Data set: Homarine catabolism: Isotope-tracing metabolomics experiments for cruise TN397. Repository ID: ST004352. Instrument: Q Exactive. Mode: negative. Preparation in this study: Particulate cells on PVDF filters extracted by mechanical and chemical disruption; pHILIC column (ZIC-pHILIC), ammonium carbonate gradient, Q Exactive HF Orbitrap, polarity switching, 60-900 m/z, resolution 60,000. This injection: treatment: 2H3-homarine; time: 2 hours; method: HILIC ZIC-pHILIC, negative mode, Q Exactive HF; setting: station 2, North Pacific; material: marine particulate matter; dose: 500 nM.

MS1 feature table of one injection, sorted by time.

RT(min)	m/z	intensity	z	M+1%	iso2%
17.20	122.0349	4.2e5	-	-	-
17.20	97.9719	3.8e4	-	-	-
17.25	199.0620	4.4e4	-	-	-
17.25	158.0351	4.0e4	-	-	-
17.28	85.0032	5.5e4	-	-	-
17.28	225.0891	5.1e4	-	-	-
17.29	122.0348	4.2e5	-	-	-
17.29	144.0558	1.2e5	-	-	-
17.29	125.0710	5.5e4	-	-	-
17.29	112.0028	4.2e4	-	-	-
17.31	118.9258	4.4e4	-	-	-
17.31	169.0512	4.3e4	-	-	-
17.32	81.0446	5.3e5	-	-	-
17.32	134.8936	2.5e5	-	-	-
17.32	136.9390	1.5e5	-	-	-
17.32	98.9547	1.2e5	-	-	-
17.32	136.8906	1.1e5	-	-	-
17.32	99.9246	5.8e4	-	-	-
17.34	61.1148	1.7e5	-	-	-
17.34	205.0728	5.0e4	-	-	-
17.34	199.0733	4.2e4	-	-	-
17.36	194.9053	1.6e5	-	-	-
17.36	61.0360	6.9e4	-	-	-
17.36	82.9598	4.1e4	-	-	-
17.37	84.0443	5.0e4	-	-	-
17.39	117.9276	1.7e5	-	-	-
17.39	94.9631	3.8e4	-	-	-
17.40	174.9737	4.0e4	-	-	-
17.42	93.0276	4.7e4	-	-	-
17.43	237.1244	4.6e4	-	-	-
17.45	61.0173	3.8e5	-	-	-
17.45	83.0320	3.8e4	-	-	-
17.47	61.1147	1.6e5	-	-	-
17.48	122.0349	5.6e5	-	-	-
17.48	105.0447	4.9e5	-	-	-
17.48	95.0239	4.7e5	-	-	-
17.48	139.0503	1.4e5	-	-	-
17.48	117.0195	1.0e5	-	-	-
17.48	176.0822	7.0e4	-	-	-
17.48	159.0303	6.5e4	-	-	-
17.48	199.0619	5.5e4	-	-	-
17.48	137.0540	5.5e4	-	-	-
17.48	167.0567	5.0e4	-	-	-
17.48	96.0192	4.8e4	-	-	-
17.48	158.0352	4.8e4	-	-	-
17.48	172.0509	4.5e4	-	-	-
17.48	82.0480	4.3e4	-	-	-
17.48	162.0301	4.2e4	-	-	-
17.48	114.0550	4.1e4	-	-	-
17.48	149.9618	4.0e4	-	-	-
17.48	99.0076	3.8e4	-	-	-
17.50	177.0411	3.9e4	-	-	-
17.53	122.0349	4.4e5	-	-	-
17.53	136.9391	1.1e5	-	-	-
17.56	61.1148	2.0e5	-	-	-
17.58	211.9119	3.8e4	-	-	-
17.59	112.9361	1.5e5	-	-	-
17.64	75.9934	4.0e5	-	-	-
17.64	61.0077	3.8e4	-	-	-
17.72	228.0697	4.6e4	-	-	-
17.73	109.9409	4.5e4	-	-	-
17.75	136.9390	3.2e5	-	-	-
17.75	134.8936	1.7e5	-	-	-
17.75	61.0033	8.3e4	-	-	-
17.75	205.1594	5.2e4	-	-	-
17.75	135.0384	4.3e4	-	-	-
17.76	214.0805	6.9e4	-	-	-
17.76	82.9598	4.9e4	-	-	-
17.76	213.0875	3.9e4	-	-	-
17.76	151.0698	3.8e4	-	-	-
17.79	112.9981	1.1e5	-	-	-
17.79	61.0368	6.5e4	-	-	-
17.79	191.0933	5.9e4	-	-	-
17.79	230.1045	5.4e4	-	-	-
17.81	105.0447	5.0e5	-	-	-
17.81	96.0443	5.5e4	-	-	-
17.81	200.0573	4.8e4	-	-	-
17.81	170.0464	4.6e4	-	-	-
17.82	61.1147	1.8e5	-	-	-
17.82	107.0369	7.0e4	-	-	-
17.84	61.0172	5.4e5	-	-	-
17.84	199.0620	4.3e4	-	-	-
17.85	97.0032	7.2e4	-	-	-
17.85	143.0354	5.9e4	-	-	-
17.85	203.0571	4.3e4	-	-	-
17.85	207.0883	4.2e4	-	-	-
17.85	243.0999	4.0e4	-	-	-
17.85	109.0032	3.8e4	-	-	-
17.87	80.0242	5.1e4	-	-	-
17.87	168.0770	3.8e4	-	-	-
17.89	122.0349	5.5e5	1	7	-
17.89	82.0286	5.5e5	1	7	-
17.89	117.0197	9.9e4	-	-	-
17.89	141.0296	4.5e4	-	-	-
17.89	61.0057	4.3e4	-	-	-
17.89	126.0186	3.9e4	-	-	-
17.89	141.0660	3.8e4	-	-	-
17.90	114.0549	4.1e4	-	-	-
17.92	211.0734	4.2e4	-	-	-
17.92	88.0392	4.1e4	-	-	-
